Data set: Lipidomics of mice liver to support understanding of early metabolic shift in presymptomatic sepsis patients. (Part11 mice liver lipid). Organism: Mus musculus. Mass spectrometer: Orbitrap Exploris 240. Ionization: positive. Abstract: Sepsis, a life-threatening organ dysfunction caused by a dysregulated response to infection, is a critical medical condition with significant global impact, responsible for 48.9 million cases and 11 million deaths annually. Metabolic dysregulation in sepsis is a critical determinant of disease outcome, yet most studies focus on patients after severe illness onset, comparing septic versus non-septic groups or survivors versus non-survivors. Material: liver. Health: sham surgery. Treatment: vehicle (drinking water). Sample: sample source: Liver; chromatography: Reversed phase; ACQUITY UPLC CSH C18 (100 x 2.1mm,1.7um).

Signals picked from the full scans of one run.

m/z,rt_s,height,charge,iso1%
720.553,474,2.2e6,1,36
792.591,477,1.8e6,-,-
980.333,480,6.4e6,1,92
955.300,481,6.4e6,-,-
966.316,481,3.0e6,1,83
850.251,481,2.0e6,-,-
924.270,482,1.6e8,1,89
982.332,482,4.8e6,1,64
952.301,484,1.4e7,1,87
956.299,484,3.8e6,-,-
788.520,485,3.5e6,1,52
766.538,486,6.6e7,1,48
796.585,486,7.3e6,1,51
906.606,486,2.7e6,1,53
753.613,488,4.1e7,1,46
853.230,488,4.0e6,-,-
908.293,488,2.5e6,1,85
775.595,488,3.4e6,1,41
752.607,488,2.9e6,-,-
880.261,489,3.7e6,1,84
810.599,489,1.8e7,1,47
852.230,489,5.0e6,-,-
854.229,489,3.6e6,1,55
808.585,490,1.9e7,1,52
738.505,490,2.2e6,1,44
818.607,490,2.0e6,1,51
716.522,491,3.7e7,1,44
784.585,492,1.7e8,1,50
806.567,492,1.3e7,1,49
746.570,492,4.1e6,1,45
822.540,492,2.9e6,1,51
766.576,493,3.9e6,1,47
748.528,495,3.5e6,1,47
778.538,505,2.2e6,1,51
742.538,506,2.3e7,1,46
796.585,506,1.3e7,1,52
772.585,507,5.5e6,1,51
810.600,508,1.5e7,1,51
768.590,519,2.3e6,1,49
766.538,520,2.9e6,1,51
834.601,521,2.0e6,-,-
772.585,527,1.3e7,1,47
794.606,530,2.6e6,1,49
724.528,537,5.5e6,1,48
810.601,538,9.0e6,1,48
872.556,540,5.7e6,1,55
731.606,540,2.8e6,1,50
834.600,541,3.8e8,1,53
744.590,541,2.2e6,1,43
798.601,541,1.8e6,1,51
856.582,542,2.1e7,1,56
202.078,542,4.2e6,1,13
754.538,544,4.4e6,1,50
756.550,545,3.1e6,1,45
734.569,546,5.1e7,1,46
860.616,546,5.8e6,-,-
861.619,548,3.3e6,-,-
810.601,561,4.7e6,1,52
703.470,565,3.5e6,1,49
710.573,565,2.1e6,1,50
682.541,566,6.2e6,1,47
687.496,566,3.9e6,1,49
760.585,567,3.5e8,1,47
782.567,567,2.0e7,1,48
798.541,567,4.4e6,1,43
798.600,569,1.9e6,1,53
818.279,569,1.6e7,1,74
610.184,571,3.0e6,1,57
560.501,577,6.8e6,1,40
576.475,577,2.4e6,1,34
538.519,578,9.3e6,1,39
520.509,578,6.2e6,1,36
832.582,582,3.4e7,1,50
848.556,582,8.7e6,1,56
814.535,582,4.3e6,1,53
894.555,582,2.0e6,1,45
810.600,582,8.7e8,1,51
792.554,582,1.3e8,1,49
758.570,583,6.1e6,1,41
786.601,584,6.7e7,1,51
202.078,584,7.2e6,-,-
833.087,584,1.9e6,1,28
203.086,584,1.8e6,-,-
808.583,587,3.4e6,1,58
818.568,588,2.0e6,1,61
836.616,588,2.3e7,1,52
894.186,588,5.9e6,-,-
895.186,588,5.4e6,1,85
834.219,588,2.6e6,1,78
768.554,604,4.2e6,1,45
870.552,604,2.7e6,-,-
824.556,605,9.4e6,-,-
1224.876,605,2.5e6,1,72
826.558,605,2.1e6,1,38
1191.388,605,2.0e6,-,-
808.582,606,3.8e7,1,51
202.078,606,5.6e6,1,11
805.575,606,2.7e6,2,84
818.607,606,2.4e6,1,76
797.591,606,2.3e6,2,96
786.600,607,8.4e8,1,49
825.559,607,4.5e6,-,-
1225.378,607,2.6e6,1,43
809.084,607,2.5e6,1,22
876.570,608,2.5e6,-,-
718.538,609,2.2e6,1,52
812.615,611,1.6e7,1,46
658.540,612,2.6e6,1,50
679.470,615,2.1e6,-,-
663.496,615,2.0e6,1,44
862.251,624,2.5e6,1,81
774.253,624,4.7e6,1,76
834.220,625,1.5e7,1,82
613.481,625,2.6e6,1,47
848.616,626,7.7e6,1,57
629.455,627,2.0e6,-,-
768.553,628,3.3e8,1,48
790.535,628,1.2e7,1,49
1054.351,628,5.8e6,1,94
608.525,628,5.4e6,1,38
684.557,628,2.7e6,1,51
806.506,629,3.2e6,-,-
998.289,630,9.9e7,1,95
663.454,630,4.9e7,1,48
680.480,630,3.4e7,1,45
202.078,630,5.0e6,1,10
706.496,630,4.0e6,-,-
750.558,630,2.7e6,1,51
841.644,630,2.6e6,1,52
744.553,630,1.9e6,1,48
736.543,631,7.9e7,1,53
764.575,631,3.8e6,1,52
1026.319,632,5.6e6,1,101
708.511,632,3.7e7,1,48
707.497,632,2.3e6,-,-
722.527,633,1.3e7,1,50
1398.989,633,2.1e6,1,92
685.436,634,6.3e6,1,45
794.569,634,5.5e6,1,54
701.410,635,4.4e6,1,53
662.572,651,9.6e6,1,46
634.541,652,2.2e7,1,43
639.496,653,2.1e7,1,44
655.470,653,1.5e7,1,43
676.588,653,3.7e6,1,48
1256.003,653,2.1e6,1,85
744.554,654,2.4e7,1,45
836.616,654,2.9e6,1,55
774.601,654,2.1e6,1,54
812.616,656,3.3e7,1,50
766.536,656,2.0e6,1,47
824.617,674,2.6e6,1,53
834.220,684,2.9e6,1,80
663.496,693,4.0e6,1,46
679.470,693,2.8e6,1,49
658.541,694,5.1e6,1,45
800.616,701,3.6e6,1,50
684.557,710,1.8e6,1,47
762.601,728,2.0e6,1,49
684.203,735,3.1e6,1,66
634.541,750,3.3e6,1,45
639.496,751,2.8e6,1,40
892.298,752,9.0e6,1,82
788.616,753,1.4e7,1,51
655.470,753,2.0e6,-,-
610.541,787,4.1e7,1,41
615.496,787,3.1e7,1,42
631.470,787,1.1e7,1,40
638.572,787,1.0e7,1,43
652.588,787,5.0e6,1,50
1208.002,787,4.3e6,1,77
774.253,789,4.2e6,1,73
1072.307,791,1.9e8,1,104
814.632,791,1.6e7,1,48
1128.370,791,1.5e7,1,99
1101.339,791,1.4e7,1,93
1100.338,791,1.2e7,-,-
1114.350,791,3.7e6,1,101
203.086,791,1.9e6,-,-
202.078,792,1.1e7,1,10
746.570,792,2.1e6,1,44
636.556,792,8.5e7,1,45
657.485,792,1.6e7,1,45
985.236,792,4.7e6,1,90
984.236,792,4.5e6,-,-
1040.299,792,3.1e6,1,93
601.518,792,2.7e6,1,47
641.511,793,4.8e7,1,46
664.587,793,1.6e7,1,48
678.603,793,9.6e6,1,40
848.272,793,9.3e6,1,82
1260.033,793,6.8e6,1,82
692.619,793,2.1e6,1,41
619.529,793,2.1e6,1,40
799.669,796,2.8e6,1,50
796.585,796,4.3e6,1,58
773.654,797,2.3e6,1,50
536.613,797,2.1e6,1,41
1044.204,803,1.8e6,1,97
667.528,804,2.3e6,1,43
